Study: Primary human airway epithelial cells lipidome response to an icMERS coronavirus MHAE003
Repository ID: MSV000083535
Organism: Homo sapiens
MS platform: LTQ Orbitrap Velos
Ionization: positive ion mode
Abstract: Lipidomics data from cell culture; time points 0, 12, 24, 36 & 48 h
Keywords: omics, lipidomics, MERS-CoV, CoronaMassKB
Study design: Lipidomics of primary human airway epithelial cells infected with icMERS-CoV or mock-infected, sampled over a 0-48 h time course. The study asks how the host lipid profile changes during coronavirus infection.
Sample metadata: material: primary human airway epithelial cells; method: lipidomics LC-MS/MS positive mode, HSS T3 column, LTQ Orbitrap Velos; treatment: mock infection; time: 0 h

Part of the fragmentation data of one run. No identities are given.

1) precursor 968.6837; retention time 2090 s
227.2749,1000; 283.3307,153; 575.5825,13; 725.7936,11; 806.7644,10; 910.1134,14; 950.8523,52; 951.9623,114

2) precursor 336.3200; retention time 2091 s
95.1130,188; 139.1700,282; 142.1334,422; 147.0621,244; 151.1107,193; 177.2186,306; 184.2360,648; 189.1952,383; 209.2245,220; 210.2575,536; 212.2220,568; 248.2802,187; 320.0325,1000

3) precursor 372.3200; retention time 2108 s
129.0670,362; 130.1159,120; 147.0753,328; 148.1325,98; 241.2247,212; 254.2712,28; 259.3085,659; 260.2885,1000; 261.0817,57; 312.3665,58; 330.3803,141; 352.9749,27; 353.8585,115; 356.2972,48

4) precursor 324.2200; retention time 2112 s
111.0011,390; 114.1475,143; 137.1144,289; 142.1154,200; 237.1367,166; 278.8230,158; 308.0547,1000; 308.7345,205

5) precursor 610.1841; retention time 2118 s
149.0448,418; 167.0553,168; 221.0841,483; 225.0429,70; 239.0947,326; 268.9793,40; 281.0511,232; 285.0095,1000; 299.0617,475; 344.9760,160; 355.0698,770; 400.9846,198; 415.0370,81; 418.9949,199

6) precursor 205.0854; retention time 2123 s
51.8986,43; 81.9222,96; 86.0027,74; 95.1104,191; 121.0014,289; 131.1606,68; 145.0944,249; 146.9932,1000; 160.0733,24; 162.1862,46; 164.1234,558; 187.2422,700; 188.2308,543

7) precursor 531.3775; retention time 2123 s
109.1011,34; 123.1171,46; 227.0836,67; 269.0937,52; 300.9103,39; 301.9094,36; 321.1253,80; 325.1577,47; 363.1368,82; 377.1877,1000; 419.1978,825; 433.2499,625; 475.2599,362; 489.3133,98

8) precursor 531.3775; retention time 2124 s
419.4963,64; 433.4596,15; 457.4551,20; 471.4918,27; 472.5099,16; 473.6817,30; 475.4249,1000; 476.2431,37; 485.5895,15; 486.5621,16; 489.4858,60; 495.8652,23; 513.5509,167; 514.5013,36

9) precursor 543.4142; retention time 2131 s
300.3325,105; 340.3760,159; 342.4203,589; 431.4804,216; 467.3813,90; 483.4125,210; 484.4057,79; 485.4174,214; 486.3654,86; 487.4054,897; 498.5310,111; 508.4902,123; 525.5906,1000; 526.4492,339

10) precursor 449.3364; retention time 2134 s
123.1214,1000; 151.1941,314; 193.2434,574; 205.2443,403; 265.3145,210; 293.2210,327; 305.3233,399; 337.2925,470; 365.4483,417; 393.4731,722; 419.6688,594; 430.6824,751; 432.4512,993; 433.2470,429

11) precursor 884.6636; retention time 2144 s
227.2403,1000; 227.8797,108; 271.3086,39; 359.3564,62; 403.4737,12; 866.9934,28; 867.8521,61

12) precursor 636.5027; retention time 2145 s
184.0753,24; 199.2031,683; 227.2335,1000; 228.0770,48; 551.3348,15; 573.7111,19; 576.5222,25; 577.3415,26; 578.5125,28; 591.5901,45; 604.5925,15; 618.6782,113; 619.5800,219; 627.8563,22

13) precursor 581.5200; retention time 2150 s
95.0858,463; 107.9669,721; 109.1017,585; 111.1176,499; 123.1170,485; 228.1933,536; 275.0859,743; 315.0817,802; 329.2443,653; 354.3376,1000; 493.4220,574; 525.3090,552; 533.5779,408; 549.3088,469

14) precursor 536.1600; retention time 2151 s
149.0450,524; 167.0555,199; 221.0844,89; 223.0636,95; 225.0431,46; 239.0952,53; 281.0512,502; 299.0619,1000; 341.0176,64; 344.9765,251; 359.0288,151; 415.0367,331; 417.8571,167; 476.8702,100

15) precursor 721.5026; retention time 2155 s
184.1185,1000; 578.7606,189; 597.6912,336; 606.6730,329; 620.6589,218; 623.7472,579; 658.0917,190; 661.3231,437; 663.4838,369; 664.5753,200; 685.8132,196; 702.6661,208; 703.7480,980; 704.5569,279

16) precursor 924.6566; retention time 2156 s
111.0440,28; 171.1379,181; 227.2004,1000; 283.2633,178

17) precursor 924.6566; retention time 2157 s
271.3205,78; 284.0759,110; 359.4226,124; 431.4803,84; 513.5906,118; 543.5946,133; 575.6473,93; 619.6298,78; 725.7637,79; 739.9893,98; 839.6678,79; 848.9354,75; 906.9344,329; 907.8921,1000

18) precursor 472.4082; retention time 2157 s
230.2343,210; 248.1525,353; 314.3037,76; 346.3036,149; 391.4478,97; 409.4956,122; 412.5050,91; 413.4341,109; 414.4905,178; 416.4252,196; 426.7663,127; 427.5190,328; 454.5061,942; 455.4135,1000

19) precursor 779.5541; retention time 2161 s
638.6808,178; 655.4830,290; 664.6952,134; 681.7959,323; 703.7427,155; 717.5602,170; 719.6523,139; 720.8484,421; 721.8920,321; 736.6924,190; 737.8530,148; 747.5325,124; 761.6981,1000; 762.6256,394

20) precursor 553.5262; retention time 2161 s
169.0468,97; 169.1713,56; 197.9883,52; 268.9974,52; 296.3307,1000; 297.3335,166; 300.3284,118; 356.9987,51; 384.1488,60; 385.1440,69; 441.2065,195; 497.2645,133; 534.5974,360; 535.6008,135

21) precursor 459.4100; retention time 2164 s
109.1445,100; 201.2337,86; 237.3007,171; 254.2836,132; 272.3016,700; 273.0970,72; 375.4629,79; 403.2966,1000; 403.9160,61; 413.3166,85; 441.4797,688; 442.3169,251; 443.1516,72; 451.1570,63

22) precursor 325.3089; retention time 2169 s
69.0823,746; 141.1756,69; 149.1427,39; 181.1949,88; 199.2122,39; 226.2373,34; 251.2541,36; 257.3066,1000; 265.2906,74; 267.3371,84; 279.2076,97; 280.2893,127; 307.3167,843; 308.3552,48

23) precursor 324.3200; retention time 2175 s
153.1582,160; 170.2021,85; 177.8350,108; 197.0476,104; 213.0731,81; 218.2776,77; 236.2147,188; 250.7734,75; 257.3012,61; 279.3105,1000; 280.1855,101; 292.0670,131; 299.9626,81

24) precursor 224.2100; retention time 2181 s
124.1414,745; 138.1763,827; 148.1930,12; 152.1957,1000; 167.1814,331; 168.1965,19; 180.9932,87; 182.1178,48; 189.1819,22; 206.2552,153; 208.9449,12

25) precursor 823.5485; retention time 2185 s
638.7543,179; 691.8145,81; 719.4247,81; 723.7645,84; 725.7584,84; 737.0221,96; 747.8270,71; 763.6926,210; 764.7437,179; 780.7913,62; 787.7048,152; 791.7970,136; 805.7896,1000; 806.9050,87

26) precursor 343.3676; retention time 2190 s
143.1595,296; 201.2393,303; 203.1967,441; 217.2727,903; 231.2318,603; 231.9073,266; 241.1866,456; 243.2677,1000; 260.2593,533; 271.3047,340; 284.3382,209; 308.1651,250; 315.3692,843; 327.3799,360

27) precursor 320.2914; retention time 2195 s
100.8933,66; 106.9138,84; 109.1012,136; 133.0257,55; 137.0969,69; 164.1190,69; 184.0962,124; 184.9825,60; 206.0395,65; 228.1373,65; 229.7747,69; 296.2394,68; 312.7735,67; 320.2935,1000

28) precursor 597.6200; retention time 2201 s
201.1592,40; 231.1889,23; 249.2484,22; 251.1633,91; 255.3157,34; 341.2369,107; 383.3803,73; 385.4699,19; 475.5229,86; 487.4554,226; 489.4492,378; 505.4608,373; 579.5655,1000; 580.7480,36

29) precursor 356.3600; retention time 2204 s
104.1352,30; 155.9124,29; 156.9872,24; 176.2017,24; 177.1772,16; 226.9657,29; 268.1418,108; 269.1412,17; 300.3711,1000; 301.1507,59; 337.1760,20; 339.4098,298; 340.3471,25; 341.3008,24

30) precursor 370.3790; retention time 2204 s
95.0858,14; 97.1014,14; 109.1014,14; 116.9680,211; 118.9837,17; 159.0147,26; 192.8974,25; 195.0359,1000; 268.9494,67; 285.0095,29; 310.9968,63; 329.0075,54; 353.0444,16; 353.3611,51

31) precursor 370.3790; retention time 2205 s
147.1633,61; 195.1660,110; 203.2120,49; 241.3019,68; 259.2989,288; 287.3325,73; 295.2312,67; 311.1817,79; 329.2126,522; 330.2028,45; 353.3755,750; 354.3850,97; 355.2232,1000; 355.9178,58

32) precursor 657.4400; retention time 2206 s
537.7980,303; 559.4664,170; 569.7422,141; 572.1937,186; 597.7214,416; 599.2932,531; 601.5147,193; 611.7597,170; 612.6828,144; 613.6944,162; 622.7524,161; 638.7914,260; 639.6545,1000; 640.7056,578

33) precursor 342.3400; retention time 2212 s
298.3107,25; 311.2944,514; 313.3293,7; 324.3261,10; 342.3367,1000

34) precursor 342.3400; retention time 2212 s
76.0962,234; 163.0529,21; 208.2470,30; 214.9586,20; 220.2214,40; 227.2181,111; 270.8803,99; 279.3417,45; 287.1984,31; 299.3592,20; 300.3746,85; 312.0599,1000; 313.3366,105; 315.2844,22

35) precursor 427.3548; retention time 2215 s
129.1664,153; 207.2564,92; 269.3042,1000; 287.3237,420; 297.3653,157; 301.3618,258; 315.3569,545; 342.6530,78; 368.4463,79; 370.4359,80; 384.4006,66; 397.2862,82; 408.7392,141; 410.4292,468

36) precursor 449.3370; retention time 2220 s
139.1757,150; 151.1632,271; 197.2497,150; 291.3360,148; 309.3609,193; 347.3424,255; 365.3069,336; 389.4503,1000; 391.4135,738; 393.4280,491; 404.4471,311; 421.3710,215; 433.3188,196; 447.4386,176

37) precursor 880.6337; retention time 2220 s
111.0441,25; 171.1378,132; 227.2003,1000; 283.2632,130

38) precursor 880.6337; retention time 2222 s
227.2374,1000; 228.0424,35; 283.3377,196; 487.5166,13; 513.5627,12; 575.6313,15; 681.6465,12; 821.7999,14; 822.9105,11; 863.0189,37; 863.8284,159

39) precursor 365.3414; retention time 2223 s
95.0856,452; 97.1013,311; 109.1012,807; 113.0597,1000; 123.0805,304; 123.1168,722; 127.0753,326; 137.0961,384; 137.1324,673; 151.1480,500; 155.1066,316; 165.1637,270; 347.3303,276; 365.3384,625

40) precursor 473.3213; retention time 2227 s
305.1304,32; 356.3885,26; 361.1926,372; 417.2550,1000; 473.3177,179

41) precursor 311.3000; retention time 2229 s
109.1375,526; 139.0208,484; 143.0076,254; 149.1431,349; 155.1803,447; 167.1894,230; 171.0652,541; 193.2472,268; 214.2675,490; 228.1652,178; 237.2323,582; 292.7346,1000

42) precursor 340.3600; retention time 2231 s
97.0595,34; 139.1332,43; 194.2356,43; 242.2912,143; 256.3168,90; 268.3079,32; 281.3146,98; 282.2738,79; 295.3684,87; 297.3693,37; 298.3322,44; 322.3758,1000; 323.3430,357; 325.1107,64

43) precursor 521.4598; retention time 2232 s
123.1398,111; 137.1530,62; 211.2347,348; 265.3145,148; 293.3681,144; 429.5122,61; 447.5256,90; 463.5021,81; 465.5081,103; 476.5811,107; 479.4749,74; 485.5910,126; 503.5246,1000; 504.4993,250

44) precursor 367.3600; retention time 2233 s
111.1386,601; 135.1555,181; 149.1891,1000; 165.1997,292; 181.0790,188; 265.2699,108; 309.3864,711; 311.3678,326

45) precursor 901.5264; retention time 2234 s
575.6888,1000; 641.7258,929; 715.7554,106; 717.0129,959; 757.4318,139; 788.9941,95; 814.7815,103; 816.5707,129; 841.7858,95; 843.5435,116; 852.5793,110; 865.9659,142; 883.1115,270; 883.9120,508

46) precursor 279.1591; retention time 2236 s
149.1023,149; 166.9677,20; 205.1095,1000; 207.2560,19; 261.3213,45

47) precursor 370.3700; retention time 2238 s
95.0856,22; 97.1013,16; 100.0397,20; 102.0910,27; 109.1012,17; 114.0909,15; 116.9680,85; 118.0500,36; 195.0359,265; 310.3469,21; 324.3613,22; 328.0821,23; 340.3565,60; 352.3577,1000

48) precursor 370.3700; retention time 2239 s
95.0518,51; 195.0959,150; 237.1487,49; 243.2416,54; 295.0804,84; 300.3315,52; 311.3306,126; 314.3435,132; 325.3632,122; 328.1365,91; 329.0735,760; 338.4076,102; 353.3282,1000; 354.3164,52

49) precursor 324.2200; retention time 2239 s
69.0524,41; 97.1187,95; 114.0688,69; 125.1297,58; 127.0370,58; 165.1498,44; 193.1798,72; 225.2680,41; 250.2356,64; 254.3213,56; 261.2562,57; 278.2578,87; 279.2793,1000; 280.7384,51

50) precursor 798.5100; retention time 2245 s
184.0938,617; 591.8120,98; 613.7061,92; 647.9452,77; 657.7048,344; 685.9905,103; 735.5544,111; 738.4984,181; 739.7714,367; 740.7920,111; 747.0845,78; 762.8459,166; 780.7502,1000; 781.5612,147

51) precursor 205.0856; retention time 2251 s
99.1000,54; 122.9749,93; 131.1368,79; 135.0241,567; 145.1281,44; 146.9598,554; 148.1796,378; 149.1400,1000; 152.9242,36; 159.1875,161; 163.1295,842; 164.1109,573; 177.2108,180; 187.2317,817

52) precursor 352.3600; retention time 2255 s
123.1397,615; 124.0881,694; 153.1768,324; 207.2641,493; 210.1076,269; 270.3182,312; 292.3282,1000; 293.2549,607; 317.1545,472

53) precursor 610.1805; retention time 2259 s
149.0449,187; 167.0555,69; 221.0841,266; 225.0432,28; 239.0947,177; 281.0510,128; 285.0096,354; 299.0617,247; 344.9759,64; 355.0699,1000; 373.0804,22; 400.9849,103; 415.0363,96; 418.9953,82

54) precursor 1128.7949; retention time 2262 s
227.2265,167; 255.2796,1000; 256.0843,46; 271.3150,29; 331.3532,18; 359.3568,46; 387.4119,41; 559.5588,25; 575.5424,21; 885.7944,30; 901.8832,17; 929.9926,19; 1110.5076,24; 1111.9738,354

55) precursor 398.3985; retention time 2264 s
95.0854,80; 97.1007,73; 99.0807,86; 213.0538,134; 338.2448,97; 338.3418,120; 350.3778,81; 352.3586,76; 356.2534,100; 356.3480,68; 366.3384,63; 368.3887,602; 380.3882,285; 398.4036,1000

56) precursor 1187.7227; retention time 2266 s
260.3254,120; 464.9250,130; 611.8120,121; 760.8015,201; 848.9429,175; 857.1208,120; 867.8116,180; 896.9703,156; 960.0819,173; 1023.5254,141; 1141.9901,117; 1152.2308,119; 1169.8981,1000; 1170.8457,388

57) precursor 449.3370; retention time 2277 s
123.1604,465; 151.1778,182; 307.3807,171; 337.3693,295; 370.3949,247; 371.3127,1000; 372.3581,167; 375.4342,171; 393.4031,383; 404.4253,248; 419.6750,169; 421.5055,190; 432.4295,462; 433.3020,264

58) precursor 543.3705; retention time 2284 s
451.4762,122; 467.4904,186; 480.7320,182; 485.5572,178; 486.7362,102; 487.5896,456; 498.5603,341; 507.7476,155; 508.6505,137; 511.6699,88; 524.7310,282; 525.7399,1000; 526.6284,258; 534.8881,125

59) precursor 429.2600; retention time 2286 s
95.0855,30; 98.9842,116; 109.1012,27; 123.1167,20; 149.0448,40; 175.1115,33; 208.9529,23; 317.1301,158; 341.0169,32; 359.0284,84; 373.1925,636; 393.3516,54; 411.3620,120; 429.2549,1000

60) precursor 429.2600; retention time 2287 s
177.2136,21; 209.1682,18; 229.2894,21; 247.2801,17; 271.3237,24; 303.3784,104; 317.3328,43; 319.1150,181; 341.2055,267; 359.3058,20; 371.4270,34; 373.3774,1000; 374.0402,76; 394.3804,14
